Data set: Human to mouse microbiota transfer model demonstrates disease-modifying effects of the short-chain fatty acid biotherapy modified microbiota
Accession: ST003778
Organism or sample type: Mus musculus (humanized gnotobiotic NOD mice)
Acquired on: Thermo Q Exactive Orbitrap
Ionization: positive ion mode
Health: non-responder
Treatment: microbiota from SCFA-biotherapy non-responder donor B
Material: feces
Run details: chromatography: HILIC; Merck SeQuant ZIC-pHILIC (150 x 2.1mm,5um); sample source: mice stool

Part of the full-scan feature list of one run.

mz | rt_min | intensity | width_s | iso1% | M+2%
141.114 | 2.71 | 1.3e6 | 109 | 7 | -
121.065 | 2.89 | 1.2e6 | 50 | - | -
884.544 | 3.03 | 1.7e6 | 15 | 58 | -
595.515 | 3.04 | 1.8e6 | 5 | - | -
740.519 | 3.09 | 1.6e6 | 22 | - | -
716.524 | 3.09 | 1.3e6 | 33 | - | -
641.514 | 3.09 | 1.1e6 | 20 | - | -
568.495 | 3.11 | 3.4e6 | 27 | - | -
594.511 | 3.12 | 5.8e6 | 21 | - | -
577.482 | 3.14 | 2.2e6 | 24 | - | -
610.504 | 3.15 | 3.5e6 | 30 | - | -
650.537 | 3.15 | 1.6e6 | 20 | - | -
590.482 | 3.15 | 1.5e6 | 21 | - | -
606.474 | 3.15 | 1.3e6 | 23 | 45 | -
554.480 | 3.15 | 1.2e6 | 21 | - | -
610.186 | 3.18 | 1.2e6 | 12 | 59 | 58
612.520 | 3.20 | 3.5e6 | 21 | 41 | -
632.527 | 3.20 | 3.0e6 | 17 | 44 | -
536.167 | 3.20 | 2.8e6 | 11 | - | -
575.467 | 3.20 | 2.0e6 | 25 | - | -
537.167 | 3.20 | 1.6e6 | 12 | - | -
652.553 | 3.20 | 1.5e6 | 15 | 50 | -
658.542 | 3.20 | 1.3e6 | 19 | - | -
610.543 | 3.20 | 1.3e6 | 6 | - | -
663.454 | 3.21 | 3.8e6 | 15 | 49 | -
624.486 | 3.21 | 3.2e6 | 24 | - | -
473.400 | 3.21 | 2.2e6 | 15 | - | -
586.508 | 3.21 | 1.9e6 | 22 | 40 | -
611.505 | 3.21 | 1.6e6 | 24 | - | -
739.500 | 3.21 | 1.3e6 | 30 | - | -
573.452 | 3.23 | 2.0e6 | 31 | 44 | -
436.322 | 3.23 | 1.7e6 | 11 | 35 | -
796.595 | 3.23 | 1.5e6 | 14 | 64 | -
435.348 | 3.23 | 1.3e6 | 36 | - | -
596.531 | 3.23 | 1.3e6 | 20 | - | -
594.280 | 3.23 | 1.1e6 | 35 | - | -
346.276 | 3.24 | 1.9e6 | 10 | - | -
419.353 | 3.24 | 1.4e6 | 26 | - | -
852.555 | 3.24 | 1.4e6 | 25 | - | -
450.395 | 3.24 | 1.2e6 | 28 | - | -
463.379 | 3.26 | 4.6e6 | 29 | - | -
480.406 | 3.26 | 1.6e6 | 17 | - | -
625.487 | 3.26 | 1.4e6 | 34 | - | -
425.378 | 3.26 | 1.3e6 | 15 | - | -
879.574 | 3.26 | 1.2e6 | 15 | - | -
474.400 | 3.26 | 1.1e6 | 18 | - | -
793.595 | 3.27 | 2.5e6 | 23 | 41 | 25
626.499 | 3.27 | 2.3e6 | 25 | 52 | -
786.600 | 3.27 | 1.7e6 | 34 | 51 | -
785.589 | 3.27 | 1.1e6 | 25 | - | -
445.368 | 3.29 | 5.0e6 | 40 | 38 | -
411.363 | 3.29 | 4.8e6 | 24 | 29 | -
758.569 | 3.29 | 3.7e6 | 30 | 64 | -
593.277 | 3.29 | 2.7e6 | 34 | - | -
591.444 | 3.29 | 1.4e6 | 5 | - | -
854.568 | 3.29 | 1.3e6 | 16 | 51 | -
313.274 | 3.29 | 1.1e6 | 55 | - | -
628.515 | 3.30 | 1.5e6 | 27 | - | -
460.348 | 3.30 | 1.5e6 | 26 | - | -
585.474 | 3.30 | 1.4e6 | 25 | - | -
397.348 | 3.30 | 1.2e6 | 18 | - | -
433.286 | 3.30 | 1.2e6 | 24 | - | -
432.355 | 3.30 | 1.1e6 | 20 | - | -
447.382 | 3.30 | 1.1e6 | 19 | - | -
806.569 | 3.32 | 5.4e6 | 28 | 53 | -
782.569 | 3.32 | 4.1e6 | 23 | 49 | -
760.584 | 3.32 | 3.4e6 | 28 | 57 | -
602.500 | 3.32 | 2.1e6 | 24 | - | -
496.311 | 3.32 | 1.3e6 | 27 | - | -
764.556 | 3.32 | 1.2e6 | 28 | - | -
460.415 | 3.32 | 1.1e6 | 34 | - | -
792.592 | 3.33 | 4.6e6 | 29 | - | -
427.358 | 3.33 | 4.5e6 | 30 | 32 | -
780.550 | 3.33 | 2.5e6 | 24 | - | -
784.585 | 3.33 | 2.4e6 | 24 | - | -
409.331 | 3.33 | 2.2e6 | 26 | - | -
497.325 | 3.33 | 2.1e6 | 24 | - | -
878.569 | 3.33 | 1.9e6 | 26 | - | -
447.348 | 3.33 | 1.7e6 | 31 | - | -
452.374 | 3.33 | 1.6e6 | 23 | - | -
165.091 | 3.33 | 1.5e6 | 46 | - | -
559.458 | 3.33 | 1.1e6 | 26 | - | -
357.301 | 3.35 | 5.5e6 | 18 | - | -
493.294 | 3.35 | 2.3e6 | 28 | - | -
399.363 | 3.35 | 2.3e6 | 26 | 32 | -
461.363 | 3.35 | 2.1e6 | 43 | - | -
464.380 | 3.35 | 2.0e6 | 32 | 23 | -
385.347 | 3.35 | 1.9e6 | 43 | - | -
383.332 | 3.35 | 1.5e6 | 81 | - | -
766.573 | 3.35 | 1.2e6 | 37 | - | -
790.573 | 3.35 | 1.1e6 | 21 | - | -
466.390 | 3.36 | 3.8e6 | 21 | 29 | -
415.358 | 3.36 | 2.6e6 | 21 | 32 | -
423.328 | 3.36 | 2.1e6 | 31 | - | -
401.342 | 3.36 | 2.1e6 | 26 | - | -
680.520 | 3.36 | 2.0e6 | 24 | - | -
462.362 | 3.36 | 1.7e6 | 24 | - | -
425.342 | 3.36 | 1.6e6 | 37 | - | -
391.323 | 3.36 | 1.4e6 | 71 | - | -
413.343 | 3.36 | 1.3e6 | 25 | - | -
418.296 | 3.36 | 1.3e6 | 20 | - | -
513.319 | 3.36 | 1.2e6 | 25 | - | -
93.077 | 3.36 | 1.1e6 | 27 | - | -
495.309 | 3.38 | 4.9e6 | 33 | - | -
733.578 | 3.38 | 3.6e6 | 18 | - | -
431.353 | 3.38 | 2.9e6 | 24 | - | -
479.374 | 3.38 | 2.9e6 | 42 | - | -
511.303 | 3.38 | 2.3e6 | 20 | - | -
338.342 | 3.38 | 1.9e6 | 27 | 34 | -
151.076 | 3.38 | 1.5e6 | 60 | - | -
958.647 | 3.38 | 1.5e6 | 19 | 46 | -
781.557 | 3.38 | 1.4e6 | 23 | - | -
404.286 | 3.38 | 1.1e6 | 15 | - | -
246.230 | 3.38 | 1.1e6 | 6 | - | -
429.339 | 3.38 | 1.1e6 | 32 | - | -
469.293 | 3.39 | 2.5e6 | 30 | - | -
362.270 | 3.41 | 5.5e6 | 23 | - | -
396.312 | 3.41 | 2.6e6 | 26 | 32 | -
379.284 | 3.41 | 1.8e6 | 18 | - | -
364.285 | 3.41 | 1.3e6 | 21 | - | -
536.275 | 3.42 | 3.6e6 | 44 | - | -
732.559 | 3.42 | 1.8e6 | 18 | - | -
664.495 | 3.42 | 1.4e6 | 15 | - | -
439.285 | 3.42 | 1.1e6 | 30 | - | -
471.274 | 3.42 | 1.1e6 | 9 | - | -
403.285 | 3.44 | 4.8e6 | 48 | - | -
422.328 | 3.44 | 3.1e6 | 14 | - | -
573.402 | 3.44 | 2.5e6 | 33 | 52 | -
947.531 | 3.44 | 1.9e6 | 19 | - | -
549.251 | 3.44 | 1.2e6 | 33 | - | -
477.358 | 3.44 | 1.1e6 | 34 | - | -
315.272 | 3.45 | 4.6e6 | 20 | - | -
695.308 | 3.45 | 2.5e6 | 52 | 53 | -
339.290 | 3.45 | 2.3e6 | 39 | - | -
328.234 | 3.45 | 2.1e6 | 11 | - | -
282.252 | 3.45 | 2.0e6 | 24 | - | -
335.259 | 3.45 | 1.9e6 | 14 | - | -
455.279 | 3.45 | 1.8e6 | 30 | - | -
401.269 | 3.45 | 1.8e6 | 20 | - | -
559.387 | 3.45 | 1.7e6 | 23 | - | -
284.267 | 3.45 | 1.7e6 | 21 | - | -
710.575 | 3.45 | 1.6e6 | 18 | - | -
467.277 | 3.45 | 1.5e6 | 18 | - | -
319.304 | 3.45 | 1.4e6 | 15 | - | -
181.159 | 3.45 | 1.4e6 | 26 | - | -
375.252 | 3.45 | 1.4e6 | 37 | - | -
425.267 | 3.45 | 1.1e6 | 27 | - | -
394.169 | 3.47 | 3.6e6 | 16 | - | -
485.288 | 3.47 | 2.9e6 | 22 | - | -
525.309 | 3.47 | 2.0e6 | 18 | - | -
303.232 | 3.47 | 1.8e6 | 68 | - | -
439.323 | 3.47 | 1.4e6 | 21 | - | -
537.281 | 3.47 | 1.3e6 | 32 | - | -
376.258 | 3.47 | 1.1e6 | 36 | - | -
393.286 | 3.48 | 5.9e6 | 50 | - | -
329.250 | 3.48 | 2.5e6 | 23 | - | -
301.216 | 3.48 | 2.1e6 | 29 | - | -
411.195 | 3.48 | 1.7e6 | 19 | - | -
363.273 | 3.48 | 1.3e6 | 24 | - | -
171.102 | 3.48 | 1.2e6 | 13 | - | -
832.583 | 3.48 | 1.1e6 | 27 | - | -
318.301 | 3.50 | 5.9e6 | 19 | - | -
278.220 | 3.50 | 5.3e6 | 20 | - | -
394.295 | 3.50 | 3.9e6 | 49 | - | -
338.278 | 3.50 | 3.5e6 | 45 | - | -
946.529 | 3.50 | 3.0e6 | 24 | - | -
231.138 | 3.50 | 2.9e6 | 15 | - | -
459.348 | 3.50 | 2.3e6 | 48 | - | -
319.227 | 3.50 | 2.0e6 | 64 | - | -
441.303 | 3.50 | 1.8e6 | 56 | - | -
417.337 | 3.50 | 1.4e6 | 55 | - | -
349.274 | 3.50 | 1.4e6 | 31 | - | -
365.269 | 3.50 | 1.3e6 | 34 | - | -
392.282 | 3.50 | 1.3e6 | 32 | - | -
399.253 | 3.50 | 1.2e6 | 26 | - | -
478.356 | 3.50 | 1.2e6 | 38 | - | -
163.148 | 3.50 | 1.2e6 | 44 | - | -
561.366 | 3.50 | 1.1e6 | 17 | - | -
496.367 | 3.50 | 1.1e6 | 15 | - | -
364.343 | 3.50 | 1.1e6 | 11 | - | -
489.280 | 3.51 | 2.6e6 | 19 | - | -
288.254 | 3.51 | 2.0e6 | 20 | - | -
380.190 | 3.51 | 1.7e6 | 15 | - | -
312.226 | 3.51 | 1.3e6 | 14 | - | -
363.253 | 3.51 | 1.3e6 | 43 | - | -
579.318 | 3.51 | 1.2e6 | 26 | - | -
325.294 | 3.53 | 1.7e6 | 61 | - | -
118.065 | 3.53 | 1.3e6 | 72 | - | -
642.497 | 3.53 | 1.2e6 | 24 | - | -
597.329 | 3.54 | 4.8e6 | 28 | - | -
119.086 | 3.54 | 1.3e6 | 74 | - | -
512.361 | 3.54 | 1.2e6 | 19 | - | -
434.292 | 3.54 | 1.1e6 | 24 | - | -
386.291 | 3.56 | 3.9e6 | 44 | - | -
259.206 | 3.56 | 1.6e6 | 24 | - | -
480.375 | 3.56 | 1.4e6 | 33 | - | -
347.260 | 3.56 | 1.1e6 | 21 | - | -
401.291 | 3.57 | 1.7e6 | 14 | - | -
660.506 | 3.57 | 1.5e6 | 25 | - | -
503.656 | 3.57 | 1.1e6 | 14 | - | -
328.250 | 3.59 | 5.5e6 | 20 | - | -
304.249 | 3.59 | 5.4e6 | 57 | - | -
245.227 | 3.59 | 4.9e6 | 35 | - | -
545.335 | 3.59 | 4.6e6 | 33 | - | -
378.174 | 3.59 | 3.9e6 | 17 | - | -
219.175 | 3.59 | 3.7e6 | 36 | - | -
296.258 | 3.59 | 2.8e6 | 54 | - | -
422.324 | 3.59 | 2.7e6 | 23 | - | -
298.274 | 3.59 | 2.4e6 | 38 | - | -
265.253 | 3.59 | 2.3e6 | 5 | - | -
443.353 | 3.59 | 2.0e6 | 62 | - | -
441.337 | 3.59 | 1.9e6 | 63 | - | -
542.407 | 3.59 | 1.5e6 | 32 | - | -
317.211 | 3.59 | 1.5e6 | 59 | - | -
358.300 | 3.59 | 1.5e6 | 49 | - | -
209.154 | 3.59 | 1.2e6 | 66 | - | -
614.308 | 3.59 | 1.2e6 | 17 | - | -
488.980 | 3.59 | 1.1e6 | 14 | - | -
285.299 | 3.59 | 1.1e6 | 56 | - | -
380.281 | 3.60 | 1.9e6 | 23 | - | -
325.217 | 3.60 | 1.6e6 | 23 | - | -
179.144 | 3.60 | 1.3e6 | 55 | - | -
369.264 | 3.62 | 3.9e6 | 54 | 30 | -
384.184 | 3.62 | 2.8e6 | 14 | - | -
526.315 | 3.62 | 2.4e6 | 23 | - | -
598.333 | 3.62 | 1.9e6 | 51 | 57 | -
322.275 | 3.62 | 1.4e6 | 52 | - | -
724.450 | 3.62 | 1.4e6 | 29 | - | -
317.259 | 3.62 | 1.3e6 | 9 | - | -
474.360 | 3.62 | 1.2e6 | 33 | - | -
473.328 | 3.62 | 1.2e6 | 36 | - | -
413.210 | 3.63 | 3.5e6 | 17 | - | -
422.290 | 3.63 | 1.8e6 | 14 | - | -
326.306 | 3.63 | 1.7e6 | 31 | - | -
460.244 | 3.63 | 1.5e6 | 44 | - | -
387.293 | 3.63 | 1.4e6 | 49 | - | -
327.290 | 3.63 | 1.1e6 | 47 | - | -
364.158 | 3.65 | 3.8e6 | 14 | - | -
109.101 | 3.65 | 2.0e6 | 68 | - | -
405.302 | 3.65 | 1.6e6 | 46 | - | -
475.343 | 3.65 | 1.4e6 | 25 | - | -
455.317 | 3.65 | 1.4e6 | 25 | - | -
540.390 | 3.65 | 1.1e6 | 5 | - | -
275.201 | 3.66 | 2.5e6 | 68 | - | -
546.339 | 3.66 | 1.8e6 | 18 | - | -
334.296 | 3.66 | 1.4e6 | 18 | - | -
261.222 | 3.68 | 5.8e6 | 23 | - | -
415.212 | 3.68 | 4.1e6 | 46 | - | -
371.299 | 3.68 | 3.3e6 | 33 | - | -
295.192 | 3.68 | 3.0e6 | 19 | - | -
367.248 | 3.68 | 2.7e6 | 42 | - | -
390.322 | 3.68 | 2.6e6 | 55 | - | -
343.227 | 3.68 | 2.4e6 | 43 | - | -
353.209 | 3.68 | 2.0e6 | 14 | - | -
393.262 | 3.68 | 2.0e6 | 26 | - | -
123.117 | 3.68 | 1.9e6 | 46 | - | -
173.118 | 3.68 | 1.8e6 | 18 | - | -
615.340 | 3.68 | 1.7e6 | 24 | 51 | -
547.349 | 3.68 | 1.6e6 | 22 | - | -
533.341 | 3.68 | 1.4e6 | 33 | - | -
159.066 | 3.68 | 1.4e6 | 15 | - | -
95.086 | 3.68 | 1.4e6 | 46 | - | -
335.197 | 3.68 | 1.2e6 | 17 | - | -
149.133 | 3.68 | 1.2e6 | 69 | - | -
577.369 | 3.68 | 1.1e6 | 15 | - | -
534.364 | 3.68 | 1.1e6 | 5 | - | -
337.237 | 3.69 | 3.5e6 | 18 | - | -
396.275 | 3.69 | 2.1e6 | 21 | - | -
394.261 | 3.69 | 1.8e6 | 32 | - | -
601.333 | 3.69 | 1.1e6 | 40 | - | -
277.181 | 3.71 | 2.5e6 | 19 | - | -
155.107 | 3.71 | 1.8e6 | 47 | - | -
410.164 | 3.71 | 1.8e6 | 19 | - | -
514.291 | 3.71 | 1.7e6 | 15 | - | -
494.353 | 3.71 | 1.4e6 | 66 | - | -
517.301 | 3.71 | 1.2e6 | 14 | - | -
259.191 | 3.71 | 1.2e6 | 52 | - | -
365.161 | 3.71 | 1.1e6 | 13 | - | -
768.476 | 3.71 | 1.1e6 | 5 | - | -
280.263 | 3.72 | 4.1e6 | 68 | - | -
352.257 | 3.72 | 3.7e6 | 36 | - | -
404.303 | 3.72 | 2.8e6 | 42 | - | -
702.404 | 3.72 | 2.7e6 | 23 | - | -
555.283 | 3.72 | 2.3e6 | 21 | - | -
553.340 | 3.72 | 1.9e6 | 43 | 48 | -
223.170 | 3.72 | 1.7e6 | 46 | - | -
345.243 | 3.72 | 1.5e6 | 36 | - | -
571.358 | 3.72 | 1.2e6 | 23 | - | -
199.170 | 3.74 | 2.1e6 | 29 | - | -
392.254 | 3.74 | 1.4e6 | 21 | - | -
243.211 | 3.74 | 1.3e6 | 22 | - | -
445.334 | 3.74 | 1.3e6 | 37 | - | -
647.510 | 3.74 | 1.3e6 | 31 | - | -
509.292 | 3.74 | 1.2e6 | 36 | - | -
236.113 | 3.75 | 4.2e6 | 15 | - | -
395.735 | 3.75 | 2.3e6 | 38 | - | -
501.308 | 3.75 | 1.8e6 | 20 | - | -
314.241 | 3.75 | 1.6e6 | 23 | - | -
416.216 | 3.75 | 1.4e6 | 59 | - | -
599.372 | 3.75 | 1.4e6 | 15 | - | -
313.201 | 3.75 | 1.4e6 | 10 | - | -
590.324 | 3.75 | 1.4e6 | 6 | - | -
498.284 | 3.77 | 3.3e6 | 23 | - | -
541.266 | 3.77 | 3.2e6 | 23 | 37 | -
317.269 | 3.77 | 2.3e6 | 17 | - | -
557.296 | 3.77 | 2.1e6 | 26 | - | -
443.319 | 3.77 | 1.3e6 | 56 | - | -
467.303 | 3.77 | 1.2e6 | 25 | - | -
406.296 | 3.78 | 3.4e6 | 27 | 22 | -
396.148 | 3.78 | 2.0e6 | 16 | - | -
658.411 | 3.78 | 1.6e6 | 21 | - | -
344.243 | 3.80 | 1.5e6 | 19 | - | -
587.306 | 3.80 | 1.4e6 | 36 | - | -
308.223 | 3.80 | 1.4e6 | 22 | - | -
563.308 | 3.80 | 1.2e6 | 24 | - | -
703.412 | 3.81 | 1.5e6 | 27 | - | -
746.465 | 3.81 | 1.3e6 | 23 | - | -
592.373 | 3.81 | 1.2e6 | 20 | - | -
499.288 | 3.81 | 1.1e6 | 23 | - | -
550.342 | 3.83 | 5.2e6 | 23 | 30 | -
484.268 | 3.83 | 5.1e6 | 37 | - | -
433.241 | 3.83 | 2.9e6 | 53 | - | -
158.154 | 3.83 | 2.8e6 | 31 | - | -
287.222 | 3.83 | 2.7e6 | 44 | - | -
269.175 | 3.83 | 2.5e6 | 59 | - | -
269.212 | 3.83 | 2.0e6 | 52 | - | -
469.332 | 3.83 | 1.8e6 | 32 | - | -
319.190 | 3.83 | 1.4e6 | 55 | - | -
530.371 | 3.83 | 1.3e6 | 25 | - | -
459.313 | 3.83 | 1.2e6 | 67 | - | -
300.290 | 3.84 | 2.8e6 | 51 | - | -
466.323 | 3.84 | 1.4e6 | 61 | - | -
349.238 | 3.84 | 1.2e6 | 37 | - | -
462.260 | 3.86 | 2.9e6 | 21 | - | -
251.201 | 3.86 | 1.1e6 | 45 | - | -
518.325 | 3.86 | 1.1e6 | 12 | - | -
358.132 | 3.88 | 1.6e6 | 11 | - | -
475.343 | 3.88 | 1.1e6 | 17 | - | -
504.371 | 3.89 | 3.5e6 | 34 | - | -
255.160 | 3.89 | 1.6e6 | 27 | - | -
517.334 | 3.89 | 1.4e6 | 17 | - | -
286.275 | 3.89 | 1.4e6 | 54 | - | -
272.186 | 3.89 | 1.1e6 | 15 | - | -
358.270 | 3.91 | 2.1e6 | 22 | - | -
439.324 | 3.91 | 1.2e6 | 23 | - | -
514.372 | 3.91 | 1.2e6 | 28 | - | -
525.272 | 3.91 | 1.2e6 | 20 | - | -
221.154 | 3.91 | 1.1e6 | 79 | - | -
378.239 | 3.92 | 3.0e6 | 19 | - | -
633.351 | 3.92 | 1.9e6 | 30 | - | -
414.195 | 3.92 | 1.9e6 | 13 | - | -
341.211 | 3.92 | 1.5e6 | 54 | - | -
410.255 | 3.92 | 1.4e6 | 55 | - | -
361.238 | 3.92 | 1.4e6 | 51 | - | -
265.181 | 3.92 | 1.2e6 | 70 | - | -
470.253 | 3.92 | 1.2e6 | 19 | - | -
523.360 | 3.94 | 4.4e6 | 45 | - | -
284.296 | 3.94 | 4.1e6 | 74 | - | -
561.293 | 3.94 | 2.1e6 | 23 | - | -
309.279 | 3.94 | 2.1e6 | 22 | - | -
149.024 | 3.94 | 1.5e6 | 61 | - | -
512.365 | 3.94 | 1.3e6 | 15 | - | -
307.191 | 3.94 | 1.3e6 | 40 | - | -
287.198 | 3.94 | 1.2e6 | 23 | - | -
267.196 | 3.94 | 1.1e6 | 28 | - | -
379.247 | 3.95 | 1.6e6 | 47 | - | -
380.191 | 3.95 | 1.6e6 | 16 | - | -
406.234 | 3.95 | 1.3e6 | 18 | - | -
224.186 | 3.97 | 3.9e6 | 20 | - | -
217.108 | 3.97 | 1.4e6 | 23 | - | -
445.290 | 3.97 | 1.4e6 | 35 | - | -
614.306 | 3.97 | 1.2e6 | 7 | - | -
510.354 | 3.98 | 1.6e6 | 45 | - | -
191.107 | 3.98 | 1.1e6 | 52 | - | -
483.330 | 3.98 | 1.1e6 | 27 | - | -
135.117 | 3.98 | 1.1e6 | 67 | - | -
570.357 | 4.00 | 3.5e6 | 49 | - | -
392.219 | 4.00 | 3.4e6 | 19 | - | -
305.249 | 4.00 | 2.4e6 | 52 | - | -
349.277 | 4.00 | 2.3e6 | 20 | - | -
508.338 | 4.00 | 1.4e6 | 37 | - | -
230.148 | 4.00 | 1.2e6 | 20 | - | -
307.264 | 4.01 | 2.7e6 | 61 | - | -
702.410 | 4.01 | 1.9e6 | 21 | - | -
357.263 | 4.01 | 1.6e6 | 33 | - | -
291.269 | 4.01 | 1.4e6 | 41 | - | -
412.179 | 4.01 | 1.4e6 | 19 | - | -
165.128 | 4.01 | 1.3e6 | 38 | - | -
161.133 | 4.01 | 1.2e6 | 48 | - | -
652.414 | 4.01 | 1.2e6 | 22 | - | -
397.179 | 4.03 | 5.2e6 | 24 | - | -
341.269 | 4.03 | 3.3e6 | 45 | - | -
271.227 | 4.03 | 3.2e6 | 24 | - | -
544.341 | 4.03 | 3.1e6 | 46 | - | -
253.217 | 4.03 | 2.6e6 | 20 | - | -
464.313 | 4.03 | 1.5e6 | 47 | - | -
228.196 | 4.03 | 1.1e6 | 23 | - | -
585.292 | 4.04 | 5.2e6 | 54 | - | -
344.258 | 4.04 | 4.0e6 | 22 | 27 | -
289.238 | 4.04 | 3.1e6 | 13 | - | -
